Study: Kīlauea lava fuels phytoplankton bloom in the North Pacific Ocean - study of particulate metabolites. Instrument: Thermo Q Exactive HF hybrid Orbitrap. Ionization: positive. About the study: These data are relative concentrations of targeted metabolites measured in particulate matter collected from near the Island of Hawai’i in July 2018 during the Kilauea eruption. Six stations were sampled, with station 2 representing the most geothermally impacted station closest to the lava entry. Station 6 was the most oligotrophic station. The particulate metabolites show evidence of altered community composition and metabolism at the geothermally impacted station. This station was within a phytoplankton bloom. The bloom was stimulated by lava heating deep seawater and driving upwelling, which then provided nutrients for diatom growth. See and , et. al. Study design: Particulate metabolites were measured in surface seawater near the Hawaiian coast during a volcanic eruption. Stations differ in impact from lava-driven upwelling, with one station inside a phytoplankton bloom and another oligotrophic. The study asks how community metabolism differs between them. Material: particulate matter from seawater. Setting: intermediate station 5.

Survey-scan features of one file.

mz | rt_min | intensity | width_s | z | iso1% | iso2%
183.532 | 0.62 | 4.5e6 | 3 | - | - | -
325.455 | 0.62 | 3.7e6 | 2 | 2 | 43 | -
197.992 | 0.62 | 3.0e6 | 3 | - | - | -
245.972 | 0.62 | 2.8e6 | 3 | - | - | -
195.959 | 0.62 | 2.8e6 | 3 | - | - | -
183.514 | 0.62 | 2.5e6 | 3 | - | - | -
230.976 | 0.62 | 2.5e6 | 3 | 2 | 23 | -
245.990 | 0.62 | 2.0e6 | 3 | 2 | 45 | -
171.508 | 0.62 | 1.7e6 | 3 | - | - | -
311.458 | 0.62 | 1.7e6 | 2 | 2 | 53 | -
168.505 | 0.62 | 1.7e6 | 3 | - | - | -
322.934 | 0.62 | 1.6e6 | 3 | - | - | -
431.936 | 0.62 | 1.4e6 | 3 | - | - | -
265.487 | 0.62 | 1.4e6 | 2 | - | - | -
386.422 | 0.62 | 1.4e6 | 2 | - | - | -
330.923 | 0.62 | 1.4e6 | 2 | - | - | -
367.400 | 0.62 | 1.4e6 | 2 | 2 | 60 | -
183.016 | 0.62 | 1.4e6 | 3 | - | - | -
156.997 | 0.62 | 1.3e6 | 3 | - | - | -
219.468 | 0.62 | 1.3e6 | 2 | - | - | -
258.497 | 0.62 | 1.3e6 | 2 | - | - | -
185.005 | 0.62 | 1.2e6 | 3 | - | - | -
364.911 | 0.62 | 1.1e6 | 2 | - | - | -
291.943 | 0.62 | 1.1e6 | 2 | - | - | -
210.463 | 0.62 | 1.1e6 | 2 | - | - | -
324.932 | 0.62 | 1.0e6 | 2 | - | - | -
504.869 | 0.62 | 1.0e6 | 1 | - | - | -
244.024 | 0.63 | 1.8e7 | 3 | 1 | 11 | 12
221.008 | 0.63 | 1.2e7 | 3 | 1 | 10 | 12
218.975 | 0.63 | 1.1e7 | 3 | - | - | -
260.001 | 0.63 | 4.0e6 | 3 | - | - | -
340.945 | 0.63 | 1.8e6 | 3 | - | - | -
213.969 | 0.63 | 1.1e6 | 3 | - | - | -
191.521 | 0.63 | 1.0e6 | 2 | - | - | -
229.958 | 0.63 | 1.6e7 | 2 | 1 | 11 | 11
142.939 | 0.63 | 1.5e7 | 1 | - | - | -
245.936 | 0.63 | 7.3e6 | 2 | - | - | -
368.940 | 0.63 | 7.0e6 | 2 | 1 | 24 | 30
390.922 | 0.63 | 5.1e6 | 1 | - | - | -
367.906 | 0.63 | 4.1e6 | 1 | - | - | -
384.917 | 0.63 | 2.9e6 | 1 | - | - | -
365.873 | 0.63 | 2.6e6 | 1 | - | - | -
510.859 | 0.63 | 2.2e6 | 1 | 1 | 45 | -
222.920 | 0.63 | 2.0e6 | 1 | - | - | -
180.013 | 0.63 | 1.4e6 | 3 | - | - | -
299.931 | 0.63 | 1.1e6 | 1 | - | - | -
164.921 | 0.64 | 1.5e7 | 1 | - | - | -
316.978 | 0.64 | 9.8e6 | 1 | 1 | 21 | 28
332.955 | 0.64 | 3.6e6 | 2 | - | - | -
236.072 | 0.64 | 2.8e6 | 2 | - | - | -
293.962 | 0.64 | 2.6e6 | 1 | - | - | -
452.892 | 0.64 | 1.2e6 | 3 | - | - | -
141.006 | 0.64 | 2.5e7 | 1 | 1 | 12 | 42
182.033 | 0.64 | 1.9e7 | 1 | 1 | 12 | 46
159.017 | 0.64 | 1.8e7 | 1 | 1 | 11 | 49
251.940 | 0.64 | 7.1e6 | 1 | - | - | -
117.991 | 0.64 | 6.6e6 | 1 | - | - | -
228.924 | 0.64 | 5.3e6 | 1 | - | - | -
136.001 | 0.64 | 4.0e6 | 1 | - | - | -
278.901 | 0.64 | 3.0e6 | 1 | - | - | -
199.496 | 0.64 | 3.0e6 | 1 | - | - | -
268.872 | 0.64 | 2.2e6 | 1 | - | - | -
119.988 | 0.64 | 2.1e6 | 1 | - | - | -
315.944 | 0.64 | 2.1e6 | 2 | - | - | -
309.939 | 0.64 | 1.8e6 | 1 | - | - | -
99.980 | 0.64 | 1.6e6 | 1 | - | - | -
222.879 | 0.64 | 1.6e6 | 1 | - | - | -
267.918 | 0.64 | 1.6e6 | 1 | - | - | -
137.998 | 0.64 | 1.3e6 | 1 | - | - | -
198.965 | 0.65 | 2.0e6 | 1 | - | - | -
157.939 | 0.65 | 1.6e6 | 1 | - | - | -
200.962 | 0.65 | 1.5e6 | 1 | - | - | -
175.949 | 0.65 | 1.3e6 | 1 | - | - | -
217.894 | 0.65 | 1.2e6 | 1 | - | - | -
215.897 | 0.65 | 1.1e6 | 1 | - | - | -
174.871 | 0.65 | 1.1e6 | 1 | - | - | -
176.868 | 0.65 | 1.1e6 | 1 | - | - | -
151.035 | 0.69 | 3.3e7 | 12 | 1 | 4 | 14
128.019 | 0.69 | 1.2e7 | 14 | 1 | 13 | 14
430.696 | 0.69 | 1.2e7 | 2 | - | - | -
432.693 | 0.69 | 1.1e7 | 2 | - | - | -
490.652 | 0.69 | 8.0e6 | 2 | - | - | -
370.741 | 0.69 | 7.7e6 | 2 | - | - | -
292.785 | 0.69 | 7.4e6 | 2 | 1 | 13 | 72
141.006 | 0.69 | 7.0e6 | 2 | 1 | 13 | 42
159.017 | 0.69 | 6.9e6 | 2 | 1 | 14 | 44
350.743 | 0.69 | 6.7e6 | 2 | 1 | 11 | 92
488.655 | 0.69 | 6.5e6 | 2 | - | - | -
182.033 | 0.69 | 6.0e6 | 2 | 1 | 13 | 47
434.691 | 0.69 | 5.9e6 | 2 | - | - | -
428.699 | 0.69 | 5.6e6 | 2 | - | - | -
548.611 | 0.69 | 5.3e6 | 2 | - | - | -
492.649 | 0.69 | 4.8e6 | 2 | - | - | -
606.569 | 0.69 | 4.3e6 | 2 | - | - | -
152.036 | 0.69 | 4.3e6 | 12 | - | - | -
234.826 | 0.69 | 4.2e6 | 2 | - | - | -
408.702 | 0.69 | 4.2e6 | 2 | - | - | -
546.614 | 0.69 | 4.1e6 | 2 | - | - | -
290.787 | 0.69 | 4.0e6 | 2 | 1 | 15 | -
318.773 | 0.69 | 4.0e6 | 2 | - | - | -
